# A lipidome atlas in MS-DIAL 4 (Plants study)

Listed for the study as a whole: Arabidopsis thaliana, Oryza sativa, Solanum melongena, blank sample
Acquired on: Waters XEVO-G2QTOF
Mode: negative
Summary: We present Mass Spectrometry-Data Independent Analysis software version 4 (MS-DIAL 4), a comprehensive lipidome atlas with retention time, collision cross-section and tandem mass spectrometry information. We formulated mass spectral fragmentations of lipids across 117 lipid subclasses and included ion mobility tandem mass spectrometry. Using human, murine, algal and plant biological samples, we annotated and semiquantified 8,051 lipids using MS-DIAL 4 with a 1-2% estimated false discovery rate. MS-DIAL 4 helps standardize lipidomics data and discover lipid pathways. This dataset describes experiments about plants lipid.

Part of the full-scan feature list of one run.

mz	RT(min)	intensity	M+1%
102.9492	0.15	2.8e2	-
145.9304	0.15	2.5e2	-
341.0484	0.15	5.0e2	-
136.0504	0.16	2.9e2	-
263.8936	0.16	3.3e2	-
205.8407	0.17	3.4e2	-
137.0093	0.17	3.0e2	-
210.9510	0.17	6.0e2	-
261.8912	0.17	4.7e2	-
162.8408	0.17	3.1e2	-
214.8802	0.17	2.6e2	-
315.9651	0.18	2.3e2	-
305.9371	0.18	5.8e2	-
141.8664	0.18	2.6e2	-
189.8581	0.18	3.2e2	-
106.0412	0.18	3.1e2	-
320.7204	0.19	4.1e2	-
313.9709	0.19	3.3e2	-
322.7171	0.19	3.1e2	-
324.7153	0.19	3.1e2	-
303.9353	0.19	2.9e2	-
257.8253	0.19	4.4e2	-
135.9017	0.19	2.8e2	-
207.8348	0.19	2.4e2	-
146.9365	0.20	4.7e2	-
102.9489	0.20	3.9e2	-
162.9808	0.20	2.2e2	-
205.8392	0.21	4.3e2	-
189.8620	0.21	2.9e2	-
178.9772	0.21	6.3e2	-
123.0523	0.21	2.7e2	-
127.8683	0.21	2.6e2	-
306.9337	0.22	6.7e2	-
341.0507	0.22	4.2e2	-
175.9684	0.22	4.8e2	-
656.1440	0.23	6.1e2	-
159.9779	0.24	4.3e2	-
740.2061	0.24	3.5e2	-
160.9759	0.24	3.0e2	-
433.2050	0.29	6.9e2	-
303.0546	0.29	6.4e2	-
115.0035	0.31	6.8e2	-
431.0960	0.31	4.0e2	-
101.9332	0.31	3.6e2	-
163.0391	0.31	2.6e2	-
672.1454	0.34	3.8e2	-
134.0359	0.34	3.2e2	-
607.0835	0.34	2.3e2	-
737.1456	0.35	3.2e2	-
695.1727	0.35	3.2e2	-
662.2866	0.36	4.0e2	-
116.0243	0.37	2.3e2	-
144.8819	0.37	3.3e2	-
615.1237	0.37	2.9e2	-
631.2774	0.37	2.6e2	-
178.9770	0.38	5.0e2	-
165.0190	0.38	2.4e2	-
138.0189	0.38	3.5e2	-
136.0498	0.39	3.0e2	-
271.0589	0.39	2.4e2	-
242.1752	0.40	3.4e2	-
645.1263	0.40	2.6e2	-
102.9483	0.41	3.8e2	-
210.9499	0.41	5.5e2	-
249.9780	0.41	3.0e2	-
206.9733	0.42	7.0e2	-
123.0556	0.42	3.0e2	-
115.0020	0.42	2.6e2	-
217.8596	0.43	2.7e2	-
661.2792	0.43	6.7e2	-
187.8600	0.43	4.2e2	-
146.9381	0.44	3.6e2	-
215.8720	0.44	2.4e2	-
125.8732	0.44	2.9e2	-
162.8403	0.45	3.9e2	-
223.0610	0.45	3.5e2	-
189.8605	0.45	3.2e2	-
137.0078	0.45	2.3e2	-
322.7162	0.46	5.0e2	-
227.0011	0.46	3.3e2	-
190.9262	0.46	3.2e2	-
106.0413	0.46	4.4e2	-
259.8183	0.46	3.0e2	-
144.8795	0.46	2.9e2	-
324.7146	0.46	2.9e2	-
229.8760	0.46	2.3e2	-
187.8633	0.47	4.2e2	-
297.8758	0.47	3.5e2	-
226.9965	0.48	3.6e2	-
187.9428	0.48	3.4e2	-
299.0040	0.48	3.4e2	-
145.9308	0.48	3.1e2	-
101.9351	0.49	5.3e2	-
341.0528	0.49	3.4e2	-
145.9262	0.49	2.7e2	-
197.8098	0.49	4.7e2	-
215.8697	0.49	2.9e2	-
144.8843	0.50	2.5e2	-
123.0575	0.50	2.2e2	-
447.0961	0.50	6.4e2	-
261.8950	0.50	3.1e2	-
195.8104	0.51	2.8e2	-
241.8857	0.51	2.4e2	-
206.9770	0.52	5.1e2	-
159.9764	0.52	3.3e2	-
320.7124	0.52	4.9e2	-
144.8807	0.53	3.1e2	-
160.8377	0.53	2.7e2	-
123.0545	0.53	3.1e2	-
160.8426	0.54	3.9e2	-
210.9498	0.55	5.6e2	-
299.8641	0.56	3.7e2	-
341.0479	0.56	3.4e2	-
197.8063	0.56	3.1e2	-
106.0412	0.56	4.6e2	-
142.8836	0.56	2.3e2	-
256.9556	0.56	5.5e2	-
229.8734	0.56	3.6e2	-
305.9384	0.57	2.2e2	-
187.9442	0.57	2.8e2	-
205.8365	0.58	3.5e2	-
162.8421	0.59	3.4e2	-
322.7184	0.59	4.2e2	-
231.9304	0.59	2.5e2	-
299.0043	0.60	2.6e2	-
306.9361	0.60	2.3e2	-
197.8115	0.61	2.3e2	-
315.8356	0.62	2.4e2	-
195.8070	0.62	2.2e2	-
207.8361	0.62	3.4e2	-
145.9281	0.62	3.1e2	-
187.8645	0.62	2.2e2	-
137.0097	0.62	2.2e2	-
320.7222	0.62	2.7e2	-
210.9452	0.63	6.0e2	-
259.8186	0.63	3.5e2	-
215.8687	0.63	3.2e2	-
255.8255	0.63	5.1e2	-
174.9567	0.63	2.3e2	-
197.8073	0.64	2.6e2	-
341.0497	0.64	3.9e2	-
101.9337	0.65	2.9e2	-
190.9272	0.65	2.9e2	-
320.7162	0.65	5.0e2	-
303.9385	0.65	3.5e2	-
129.9337	0.66	3.2e2	-
324.7136	0.66	2.7e2	-
160.8412	0.67	5.6e2	-
195.8109	0.67	3.9e2	-
207.8328	0.67	2.2e2	-
124.0507	0.68	4.8e2	-
182.8318	0.68	2.9e2	-
187.8648	0.68	3.4e2	-
322.7208	0.69	4.9e2	-
121.0292	0.69	2.6e2	-
146.9672	0.69	2.5e2	-
341.0500	0.69	3.1e2	-
148.0530	0.69	2.2e2	-
162.8378	0.69	3.4e2	-
256.9528	0.70	6.8e2	-
305.9298	0.70	4.2e2	-
263.8858	0.70	2.9e2	-
145.9303	0.70	2.4e2	-
261.8923	0.71	5.0e2	-
182.8370	0.71	2.6e2	-
341.9200	0.71	3.2e2	-
136.0520	0.71	2.4e2	-
221.8424	0.72	6.0e2	-
303.9394	0.72	5.3e2	-
297.8753	0.72	2.4e2	-
399.9268	0.72	2.7e2	-
207.8367	0.73	2.7e2	-
162.8393	0.73	3.7e2	-
116.9268	0.73	3.3e2	-
259.8227	0.73	2.3e2	-
205.8425	0.74	3.3e2	-
127.8689	0.74	2.7e2	-
146.9402	0.74	3.0e2	-
231.9320	0.74	2.8e2	-
101.9312	0.74	2.7e2	-
145.9270	0.75	2.9e2	-
110.0354	0.75	2.4e2	-
142.8796	0.75	2.2e2	-
320.7213	0.76	4.8e2	-
313.9733	0.76	3.8e2	-
197.8089	0.76	3.2e2	-
299.0026	0.76	2.8e2	-
210.9494	0.76	4.8e2	-
322.7143	0.76	3.9e2	-
297.8692	0.77	3.6e2	-
174.9546	0.77	3.1e2	-
123.0574	0.77	2.4e2	-
447.0989	0.77	2.3e2	-
187.8623	0.77	3.5e2	-
127.8660	0.77	2.6e2	-
207.8379	0.78	4.5e2	-
263.8932	0.78	2.4e2	-
125.8730	0.78	4.2e2	-
197.8119	0.78	2.8e2	-
256.9540	0.79	5.5e2	-
144.8844	0.79	4.6e2	-
162.8425	0.79	3.5e2	-
160.8426	0.79	3.0e2	-
102.9306	0.79	2.9e2	-
324.7100	0.79	2.3e2	-
239.9030	0.79	2.3e2	-
297.8741	0.79	2.2e2	-
206.9753	0.80	5.4e2	-
210.9533	0.80	3.9e2	-
145.9321	0.80	2.3e2	-
189.8594	0.81	3.6e2	-
313.9652	0.81	3.1e2	-
231.9303	0.81	3.0e2	-
215.8720	0.81	3.0e2	-
123.0560	0.81	3.0e2	-
259.8204	0.81	2.7e2	-
206.9716	0.81	6.2e2	-
190.9285	0.81	2.2e2	-
255.8223	0.82	6.7e2	-
197.8075	0.82	3.7e2	-
112.9852	0.82	2.3e2	-
137.0078	0.83	3.6e2	-
322.7173	0.84	5.4e2	-
187.8642	0.84	4.2e2	-
162.8386	0.84	4.0e2	-
263.8911	0.84	3.1e2	-
124.0501	0.84	2.3e2	-
136.0527	0.84	2.3e2	-
261.8906	0.85	4.6e2	-
341.0539	0.85	3.9e2	-
195.8096	0.85	2.6e2	-
229.8737	0.85	3.7e2	-
106.0413	0.85	3.0e2	-
142.8823	0.85	3.0e2	-
256.9574	0.86	4.8e2	-
127.8709	0.86	3.7e2	-
297.8664	0.86	2.4e2	-
291.2016	0.86	4.1e2	-
205.8408	0.87	2.9e2	-
341.0469	0.87	3.8e2	-
182.8416	0.87	3.2e2	-
187.8593	0.87	3.0e2	-
263.8873	0.87	2.5e2	-
101.9346	0.88	3.6e2	-
229.8712	0.88	2.6e2	-
142.8800	0.89	3.4e2	-
229.8776	0.89	3.2e2	-
160.8426	0.89	2.9e2	-
261.8941	0.89	2.8e2	-
320.7217	0.89	2.8e2	-
178.9768	0.89	4.4e2	-
313.9686	0.89	3.4e2	-
207.8348	0.89	3.3e2	-
102.9488	0.89	2.5e2	-
210.9509	0.90	5.8e2	-
146.9390	0.90	4.3e2	-
144.8809	0.90	3.2e2	-
215.8719	0.90	2.5e2	-
124.0514	0.90	2.3e2	-
136.9102	0.90	2.2e2	-
197.8087	0.92	3.5e2	-
148.0520	0.92	2.4e2	-
291.1973	0.92	5.7e2	-
220.8458	0.92	2.9e2	-
187.8648	0.92	2.6e2	-
145.9298	0.92	2.3e2	-
341.0523	0.92	4.9e2	-
187.8588	0.92	3.8e2	-
144.8853	0.92	2.6e2	-
190.9288	0.92	2.3e2	-
263.8948	0.93	2.3e2	-
206.9754	0.94	6.7e2	-
136.0530	0.94	2.5e2	-
182.8369	0.94	2.4e2	-
119.9076	0.94	2.2e2	-
178.9800	0.94	6.2e2	-
261.8893	0.94	3.4e2	-
189.8575	0.94	2.6e2	-
205.8402	0.95	2.6e2	-
144.8806	0.95	3.3e2	-
127.8686	0.96	2.9e2	-
134.0359	0.97	2.4e2	-
107.0239	0.97	2.5e2	-
106.0389	0.98	3.4e2	-
144.8790	0.98	3.6e2	-
322.7174	0.99	4.8e2	-
217.8701	0.99	2.8e2	-
146.9414	0.99	2.7e2	-
110.0405	0.99	2.6e2	-
145.9321	0.99	2.3e2	-
256.9540	0.99	5.0e2	-
239.9078	1.00	2.9e2	-
205.8402	1.00	4.2e2	-
145.9214	1.00	3.2e2	-
182.8342	1.01	2.6e2	-
106.0429	1.01	2.5e2	-
318.7150	1.01	2.3e2	-
303.9418	1.01	4.7e2	-
142.8819	1.01	2.8e2	-
127.8720	1.01	2.5e2	-
102.9350	1.01	2.2e2	-
320.7175	1.02	4.5e2	-
231.9347	1.02	3.8e2	-
160.8423	1.02	3.0e2	-
187.8598	1.02	2.9e2	-
532.2898	1.02	2.5e2	-
101.9358	1.02	3.9e2	-
129.9344	1.02	2.8e2	-
215.8715	1.03	3.7e2	-
106.0403	1.03	3.6e2	-
135.9028	1.03	2.5e2	-
125.8729	1.04	4.0e2	-
341.9210	1.05	4.9e2	-
261.8957	1.05	3.8e2	-
299.8671	1.05	3.3e2	-
341.0494	1.05	3.2e2	-
313.9673	1.05	2.8e2	-
263.8903	1.05	2.6e2	-
124.0523	1.05	3.4e2	-
146.9395	1.05	2.9e2	-
215.8672	1.06	4.4e2	-
222.8391	1.07	2.5e2	-
532.2828	1.07	4.0e2	-
162.8398	1.07	3.4e2	-
160.8378	1.08	3.8e2	-
146.9378	1.08	5.2e2	-
195.8108	1.08	3.6e2	-
207.8368	1.08	3.5e2	-
205.8400	1.08	2.9e2	-
106.0438	1.09	3.1e2	-
324.7137	1.09	2.6e2	-
144.8791	1.09	2.4e2	-
305.9392	1.09	4.0e2	-
119.9076	1.09	2.2e2	-
210.9538	1.10	2.9e2	-
136.0519	1.10	2.8e2	-
129.9352	1.10	2.7e2	-
102.9348	1.10	2.4e2	-
210.9460	1.11	4.7e2	-
125.8763	1.11	3.0e2	-
187.8575	1.11	2.3e2	-
127.0522	1.11	2.8e2	-
144.8862	1.11	3.1e2	-
297.8700	1.11	2.9e2	-
125.0354	1.11	2.2e2	-
190.9275	1.12	2.5e2	-
146.9414	1.13	3.1e2	-
249.9795	1.13	3.0e2	-
299.8628	1.13	3.8e2	-
123.0588	1.13	3.5e2	-
101.9424	1.13	2.7e2	-
309.1719	1.13	2.3e2	-
146.9658	1.13	2.2e2	-
305.9344	1.14	3.0e2	-
135.8998	1.14	2.5e2	-
129.9383	1.14	2.5e2	-
162.8397	1.14	3.3e2	-
317.8325	1.14	2.4e2	-
320.7122	1.14	4.0e2	-
195.8106	1.14	2.7e2	-
210.9514	1.15	4.7e2	-
261.8955	1.15	3.6e2	-
101.9348	1.15	3.1e2	-
102.9321	1.15	2.5e2	-
195.8148	1.15	2.2e2	-
137.0112	1.16	2.5e2	-
146.9371	1.16	4.1e2	-
144.8805	1.16	3.0e2	-
187.8633	1.16	3.0e2	-
315.8303	1.17	2.7e2	-
205.8432	1.17	3.6e2	-
142.8837	1.18	3.9e2	-
127.0496	1.18	2.2e2	-
309.2061	1.19	4.4e2	-
299.8657	1.19	3.6e2	-
129.9359	1.19	2.7e2	-
322.7223	1.20	3.6e2	-
110.0375	1.20	2.7e2	-
146.9646	1.20	2.3e2	-
197.8084	1.20	3.3e2	-
125.8724	1.20	3.8e2	-
249.9773	1.20	2.2e2	-
217.8635	1.21	2.4e2	-
299.0008	1.21	2.4e2	-
206.9739	1.23	4.0e2	-
229.8742	1.23	2.6e2	-
721.3744	1.23	6.3e2	-
722.3709	1.23	5.0e2	-
195.8111	1.23	3.5e2	-
263.8898	1.23	2.5e2	-
124.0539	1.24	2.3e2	-
160.8417	1.25	4.7e2	-
159.9756	1.25	2.5e2	-
341.0496	1.26	3.0e2	-
711.3462	1.26	2.4e2	-
837.4761	1.26	2.2e2	-
259.8169	1.26	4.2e2	-
110.0415	1.26	3.7e2	-
200.8559	1.26	2.9e2	-
146.9381	1.27	3.4e2	-
